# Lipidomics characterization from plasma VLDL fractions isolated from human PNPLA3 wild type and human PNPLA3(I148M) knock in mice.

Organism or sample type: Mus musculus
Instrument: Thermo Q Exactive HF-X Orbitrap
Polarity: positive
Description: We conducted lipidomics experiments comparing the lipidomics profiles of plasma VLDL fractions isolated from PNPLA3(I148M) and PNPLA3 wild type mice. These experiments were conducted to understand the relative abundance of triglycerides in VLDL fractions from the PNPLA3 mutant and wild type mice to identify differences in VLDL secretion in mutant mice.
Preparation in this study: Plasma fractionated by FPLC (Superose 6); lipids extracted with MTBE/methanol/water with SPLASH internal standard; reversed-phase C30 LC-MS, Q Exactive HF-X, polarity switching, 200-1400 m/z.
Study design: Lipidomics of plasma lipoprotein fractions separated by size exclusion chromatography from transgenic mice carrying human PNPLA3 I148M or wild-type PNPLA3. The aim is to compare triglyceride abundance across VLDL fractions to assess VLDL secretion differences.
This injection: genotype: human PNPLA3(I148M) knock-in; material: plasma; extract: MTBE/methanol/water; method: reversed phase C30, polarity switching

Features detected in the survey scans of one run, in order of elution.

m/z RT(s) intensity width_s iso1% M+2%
268.1401 1289 1.6e5 10 - -
227.0704 1289 1.5e5 15 - -
689.6438 1289 1.4e5 7 - -
214.1803 1289 1.4e5 11 - -
770.6907 1290 2.4e5 18 - -
725.6890 1290 1.7e5 6 - -
705.5911 1290 2.4e5 17 - -
257.1362 1290 1.3e5 12 - -
311.2079 1290 1.2e5 10 - -
261.2426 1292 1.5e5 6 - -
335.9784 1292 1.4e5 9 - -
942.8490 1293 4.2e5 8 - -
265.2388 1293 2.0e5 18 - -
210.0987 1293 1.6e5 17 - -
255.1452 1293 1.6e5 8 - -
577.5685 1293 1.4e5 4 - -
329.1570 1295 2.0e5 10 - -
729.6578 1296 4.0e5 289 - -
773.7867 1296 2.4e5 32 - -
225.6996 1296 2.4e5 10 - -
240.1707 1296 2.3e5 190 - -
261.0659 1296 2.2e5 87 - -
719.6504 1296 1.8e5 13 - -
309.1534 1296 1.5e5 8 - -
932.7774 1297 2.4e5 4 - -
277.2021 1297 2.0e5 54 - -
294.9391 1297 1.9e5 12 - -
466.3766 1297 1.7e5 12 - -
943.8489 1298 4.2e5 9 - -
219.4531 1298 4.1e5 6 - -
932.8312 1298 3.7e5 7 59 -
477.4785 1298 3.0e5 30 - -
224.9432 1298 2.6e5 7 - -
990.8666 1298 2.5e5 63 - -
917.8326 1298 2.4e5 4 - -
408.3327 1298 2.0e5 50 - -
220.1059 1298 2.0e5 13 - -
1021.1004 1298 1.7e5 10 - -
222.1715 1298 1.6e5 9 - -
267.1439 1298 1.4e5 10 - -
918.8466 1298 3.1e5 4 - -
388.2544 1298 3.0e5 254 - -
262.0504 1298 2.2e5 25 - -
249.1561 1298 2.2e5 81 - -
365.1925 1298 1.8e5 29 - -
271.1764 1298 1.8e5 18 - -
243.0195 1298 1.7e5 8 - -
211.1442 1298 1.7e5 12 - -
240.1455 1298 1.5e5 17 - -
432.2806 1299 2.1e5 4 - -
269.1607 1299 2.0e5 40 - -
278.1602 1299 1.7e5 26 - -
245.1358 1299 1.7e5 10 - -
469.3937 1299 1.7e5 16 - -
281.1598 1299 1.7e5 31 - -
323.1830 1299 1.4e5 5 - -
415.3034 1300 3.1e5 65 - -
373.1833 1300 2.2e5 23 - -
224.1501 1300 2.0e5 40 - -
230.1751 1300 1.5e5 9 - -
369.2978 1301 2.3e5 31 - -
420.3321 1301 2.0e5 26 - -
210.0851 1301 1.7e5 8 - -
341.1571 1301 1.7e5 69 - -
409.3718 1301 1.3e5 4 - -
573.9009 1302 2.8e5 10 - -
213.0869 1302 2.1e5 48 - -
453.3983 1302 1.9e5 8 - -
647.6277 1302 1.8e5 14 - -
212.1588 1302 1.7e5 29 - -
217.1201 1302 1.6e5 10 - -
895.8080 1303 2.3e5 4 - -
311.1827 1303 1.8e5 20 - -
496.3853 1303 1.8e5 11 - -
341.1118 1303 1.7e5 36 - -
325.1985 1303 1.6e5 30 - -
293.1969 1303 1.5e5 18 - -
302.2338 1303 1.3e5 8 - -
829.7262 1304 4.3e5 5 - -
717.7245 1304 2.6e5 81 - -
561.5726 1304 2.2e5 33 - -
235.1303 1304 1.6e5 6 - -
335.9784 1304 1.5e5 19 - -
680.5792 1305 3.2e5 84 - -
385.2928 1305 1.8e5 26 - -
272.1856 1305 1.6e5 7 - -
325.1617 1306 2.3e5 91 - -
686.4397 1306 2.0e5 24 - -
686.6565 1306 1.8e5 10 - -
244.1406 1306 1.7e5 21 - -
267.1568 1306 1.6e5 22 - -
344.1763 1307 3.8e5 87 - -
372.2804 1307 1.7e5 16 - -
265.2023 1307 1.7e5 30 - -
248.1243 1308 2.3e5 239 - -
719.6513 1308 2.2e5 18 - -
311.1447 1308 1.6e5 38 - -
266.2230 1308 1.5e5 6 - -
257.1361 1308 1.4e5 25 - -
254.1610 1308 1.3e5 10 - -
675.6590 1309 2.4e5 57 - -
791.6901 1309 1.8e5 40 - -
235.1303 1310 1.9e5 50 - -
452.3584 1311 2.2e5 120 - -
457.2774 1311 1.8e5 14 - -
466.3770 1311 1.7e5 9 - -
204.1240 1311 1.6e5 13 - -
293.2089 1311 1.4e5 5 - -
979.8530 1312 1.8e5 5 - -
212.1394 1312 1.7e5 5 - -
384.3475 1312 1.6e5 15 - -
294.9391 1312 1.4e5 7 - -
589.6039 1312 1.8e5 22 - -
729.7607 1312 1.7e5 4 - -
293.1724 1312 1.6e5 14 - -
420.3320 1312 1.4e5 18 - -
547.2893 1312 1.3e5 9 - -
240.1530 1312 1.2e5 9 - -
365.1361 1313 3.1e5 86 - -
297.1673 1313 1.8e5 10 - -
221.1759 1313 1.7e5 62 - -
210.0851 1313 1.6e5 11 - -
272.1858 1313 1.6e5 5 - -
263.1868 1313 1.4e5 8 - -
313.1620 1314 1.9e5 36 - -
373.1833 1314 1.8e5 35 - -
338.2176 1314 1.8e5 13 - -
212.1759 1314 1.8e5 25 - -
216.1595 1314 1.6e5 12 - -
751.6333 1315 2.2e5 80 - -
425.2874 1315 1.7e5 18 - -
705.5914 1316 2.4e5 61 - -
215.1756 1316 2.0e5 86 - -
340.3324 1316 1.9e5 84 - -
619.5966 1316 1.5e5 25 - -
301.1262 1316 1.4e5 18 - -
325.1985 1316 1.4e5 9 - -
215.1391 1316 1.3e5 19 - -
453.3983 1316 1.3e5 7 - -
226.1551 1316 1.3e5 6 - -
860.8073 1317 3.3e5 5 78 -
952.8334 1317 2.9e5 4 - -
690.6191 1317 2.8e5 5 61 -
407.3348 1317 1.5e5 15 - -
212.1588 1317 1.4e5 11 - -
369.3513 1318 4.2e5 8 - -
838.7865 1318 3.8e5 6 72 -
726.6116 1318 2.5e5 61 - -
483.2723 1318 2.1e5 84 - -
787.6890 1318 2.1e5 23 - -
224.9414 1318 1.7e5 28 - -
283.1874 1318 1.7e5 14 - -
740.5781 1318 1.6e5 17 - -
735.6384 1318 1.3e5 6 - -
294.2280 1318 1.3e5 6 - -
343.2243 1319 2.0e5 62 - -
257.1608 1319 2.0e5 49 - -
381.3406 1319 1.8e5 11 - -
730.6592 1319 1.7e5 11 - -
577.5689 1319 1.4e5 3 - -
283.2245 1319 3.5e5 86 - -
213.1711 1319 1.7e5 18 - -
278.2691 1319 1.6e5 18 - -
343.2459 1319 1.4e5 4 - -
357.1521 1319 1.2e5 3 - -
325.2600 1319 1.2e5 11 - -
702.5370 1320 1.4e5 7 - -
757.6927 1320 1.4e5 7 - -
258.1561 1320 1.3e5 4 - -
263.1116 1320 1.3e5 5 - -
752.6369 1320 1.1e5 6 - -
378.3211 1321 1.7e5 26 - -
440.3142 1321 1.4e5 12 - -
211.1442 1321 1.3e5 18 - -
1001.8905 1322 2.1e5 10 - -
222.1349 1322 1.7e5 19 - -
785.8234 1322 1.3e5 12 - -
746.7597 1322 1.3e5 13 - -
229.1993 1323 3.6e5 460 - -
886.8240 1323 1.8e5 3 - -
345.1887 1323 1.8e5 53 - -
453.3256 1323 1.8e5 41 - -
591.5656 1323 1.7e5 43 - -
272.1855 1323 1.6e5 7 - -
718.7275 1323 1.5e5 28 - -
646.6699 1323 1.4e5 27 - -
254.1608 1323 1.3e5 9 - -
499.4039 1324 1.9e5 5 - -
425.2873 1324 1.9e5 32 - -
211.0966 1324 1.8e5 8 - -
337.2344 1324 1.8e5 27 - -
279.1579 1324 1.7e5 17 - -
261.1963 1324 1.5e5 54 - -
908.9738 1324 1.4e5 7 - -
218.1082 1325 1.9e5 29 - -
457.2775 1325 1.8e5 20 - -
291.2540 1326 1.7e5 39 - -
224.1499 1326 1.3e5 4 - -
577.5140 1326 1.2e5 12 - -
305.1574 1326 1.2e5 9 - -
542.4270 1326 2.1e5 187 - -
571.4618 1326 1.8e5 20 - -
272.1549 1327 3.0e5 89 - -
745.7555 1327 2.4e5 105 - -
207.1494 1327 1.9e5 8 - -
933.8601 1327 1.8e5 10 - -
645.6663 1328 3.3e5 82 - -
725.6883 1328 3.1e5 63 - -
744.6748 1328 2.4e5 79 - -
409.1985 1328 2.3e5 84 - -
935.8050 1328 2.2e5 12 - -
859.7625 1328 2.0e5 51 - -
240.1083 1328 1.6e5 9 - -
204.1241 1328 1.4e5 28 - -
227.1003 1329 3.8e5 89 - -
430.3644 1329 2.5e5 235 - -
265.1271 1329 2.1e5 31 - -
332.1491 1329 2.1e5 38 - -
518.2602 1329 1.7e5 54 - -
356.2856 1329 1.7e5 5 - -
524.3678 1329 1.6e5 26 - -
735.6387 1329 1.4e5 15 - -
740.5774 1329 1.4e5 11 - -
325.1985 1330 1.9e5 13 - -
561.5724 1330 1.7e5 36 - -
205.0750 1330 1.6e5 6 - -
339.1775 1330 1.3e5 10 - -
220.1059 1330 1.3e5 6 - -
329.1936 1331 2.0e5 48 - -
209.1650 1331 2.0e5 28 - -
857.7577 1331 1.8e5 4 - -
217.1198 1331 1.6e5 22 - -
335.9783 1331 1.5e5 10 - -
230.1753 1332 1.5e5 21 - -
775.6954 1332 1.5e5 8 - -
311.1829 1332 1.4e5 17 - -
213.0867 1333 1.6e5 7 - -
325.2598 1334 1.3e5 8 - -
573.9008 1334 2.1e5 5 - -
730.6599 1334 1.5e5 9 - -
228.1458 1334 1.5e5 4 - -
918.8497 1335 3.2e5 9 68 -
287.1467 1335 2.5e5 84 - -
694.6905 1335 1.8e5 16 - -
301.1263 1335 1.7e5 5 - -
360.3238 1335 1.7e5 5 - -
310.1124 1335 1.4e5 13 - -
549.4822 1335 1.4e5 7 - -
414.2699 1335 1.3e5 9 - -
266.1729 1336 2.9e5 88 - -
210.0852 1336 1.8e5 22 - -
477.4785 1336 1.8e5 37 - -
294.9390 1336 1.5e5 12 - -
304.1212 1336 1.2e5 6 - -
265.1271 1337 1.7e5 27 - -
384.3474 1338 1.8e5 8 - -
453.3986 1338 1.7e5 17 - -
466.3770 1338 1.6e5 24 - -
420.3320 1338 1.6e5 15 - -
666.6195 1339 3.1e5 3 - -
216.1596 1339 1.5e5 4 - -
309.1536 1339 1.4e5 9 - -
309.2037 1339 1.4e5 10 - -
320.2560 1340 2.0e5 85 - -
836.8082 1341 4.1e5 6 61 -
286.2377 1341 1.7e5 55 - -
938.0100 1341 1.6e5 11 - -
248.1120 1341 1.6e5 19 - -
385.2930 1341 1.5e5 16 - -
944.8655 1342 2.6e5 10 51 -
1071.9400 1342 1.8e5 32 - -
686.4397 1342 1.7e5 23 - -
565.5373 1342 1.6e5 11 - -
354.2853 1342 1.5e5 47 - -
1078.1673 1342 1.4e5 6 - -
860.7656 1342 1.3e5 5 - -
409.3123 1342 3.8e5 83 - -
911.7767 1342 2.1e5 4 - -
960.8869 1342 1.8e5 4 - -
419.3155 1342 1.5e5 11 - -
535.5031 1342 1.4e5 5 - -
257.1361 1342 1.4e5 16 - -
230.1752 1342 1.2e5 7 - -
446.3423 1342 1.2e5 5 - -
866.8181 1343 3.3e5 5 64 -
810.7925 1343 1.9e5 4 - -
361.0336 1343 1.3e5 7 - -
1013.9953 1344 1.5e5 9 - -
372.2802 1344 1.3e5 8 - -
437.1936 1345 2.6e5 64 - -
279.1442 1345 2.0e5 59 - -
220.1058 1345 1.8e5 13 - -
323.1828 1345 1.7e5 19 - -
231.1201 1346 2.2e5 62 - -
829.7997 1346 1.8e5 40 - -
294.9389 1346 1.6e5 11 - -
1077.1620 1346 1.6e5 35 - -
252.1087 1346 1.4e5 9 - -
785.6894 1347 3.2e5 72 - -
814.7154 1347 2.4e5 82 - -
537.5061 1347 1.9e5 11 - -
365.1924 1347 1.8e5 33 - -
1182.1859 1347 1.6e5 9 - -
801.8187 1347 1.6e5 26 - -
329.2450 1347 1.4e5 22 - -
739.7044 1348 2.1e5 71 - -
593.5686 1348 2.0e5 6 - -
365.1551 1348 1.7e5 14 - -
212.1759 1348 1.6e5 17 - -
830.7110 1348 1.5e5 15 - -
617.6350 1348 1.4e5 7 - -
746.7592 1348 1.3e5 9 - -
1003.9022 1348 1.2e5 4 - -
746.6598 1349 3.9e5 78 - -
966.0407 1349 2.6e5 47 - -
773.7867 1349 2.6e5 33 - -
729.7604 1349 2.1e5 39 - -
1050.1346 1349 2.0e5 36 - -
457.2774 1349 1.7e5 20 - -
271.1765 1349 1.4e5 5 - -
621.6005 1349 1.3e5 13 - -
350.2665 1349 4.0e5 91 - -
964.8667 1349 2.2e5 5 - -
668.6181 1349 2.0e5 64 - -
669.6290 1349 2.0e5 53 - -
356.2855 1349 1.8e5 18 - -
263.1116 1349 1.7e5 6 - -
589.6035 1349 1.5e5 17 - -
605.6005 1349 1.4e5 8 - -
229.1914 1349 1.4e5 21 - -
215.1391 1349 1.3e5 4 - -
406.2932 1350 2.1e5 82 - -
308.2433 1350 2.1e5 67 - -
357.1520 1350 1.7e5 17 - -
304.1211 1350 1.6e5 5 - -
251.1255 1350 1.4e5 22 - -
327.2394 1350 1.2e5 7 - -
959.8843 1351 4.2e5 9 - -
875.7564 1351 2.3e5 214 - -
407.3350 1351 1.4e5 12 - -
311.1828 1351 1.4e5 16 - -
277.2021 1351 1.3e5 8 - -
673.6975 1352 2.7e5 87 - -
743.6783 1352 2.6e5 84 - -
373.1834 1352 1.7e5 16 - -
327.1779 1352 1.6e5 18 - -
453.3983 1352 1.5e5 10 - -
221.1014 1353 2.1e5 83 - -
494.4775 1353 1.6e5 10 - -
466.3769 1353 1.5e5 6 - -
248.1122 1353 1.4e5 9 - -
207.0853 1354 3.4e5 51 - -
210.0851 1354 2.0e5 7 - -
281.1598 1354 1.6e5 22 - -
939.8564 1355 3.1e5 7 - -
938.8557 1355 3.1e5 5 - -
770.6902 1355 2.9e5 64 - -
227.1868 1355 1.8e5 4 - -
278.1602 1355 1.6e5 23 - -
329.1569 1355 1.2e5 6 - -
213.1098 1356 3.8e5 91 - -
769.6922 1356 2.5e5 31 - -
204.1596 1356 2.0e5 55 - -
268.1399 1356 1.7e5 40 - -
686.4400 1356 1.7e5 8 - -
209.1651 1356 1.6e5 6 - -
757.6934 1356 1.6e5 15 - -
337.2344 1356 1.6e5 20 - -
218.1082 1356 1.5e5 6 - -
759.6737 1356 4.1e5 64 - -
443.1833 1356 3.9e5 85 - -
766.7179 1356 2.5e5 86 - -
248.1870 1356 2.0e5 83 - -
257.1361 1356 1.6e5 8 - -
938.0093 1356 1.5e5 15 - -
229.1049 1356 1.5e5 7 - -
731.7218 1356 1.4e5 4 - -
440.3142 1357 1.8e5 9 - -
378.3209 1357 1.7e5 9 - -
798.7205 1357 1.7e5 7 - -
791.6906 1357 1.7e5 14 - -
343.2458 1357 1.5e5 18 - -
551.2411 1358 3.1e5 91 - -
787.6896 1358 3.0e5 25 - -
360.3237 1358 1.5e5 19 - -
442.3298 1358 1.5e5 8 - -
245.1363 1358 1.5e5 7 - -
281.2336 1358 1.4e5 6 - -
240.1454 1358 1.4e5 20 - -
216.1596 1358 1.3e5 8 - -
761.6707 1359 2.8e5 80 - -
279.1441 1359 1.7e5 13 - -
937.0058 1360 2.2e5 50 - -
524.3677 1360 1.7e5 20 - -
425.2876 1360 1.7e5 4 - -
444.3238 1361 2.1e5 60 - -
561.5724 1361 2.1e5 27 - -
329.1937 1361 1.6e5 9 - -
311.2559 1361 1.4e5 4 - -
333.1883 1362 3.9e5 284 - -
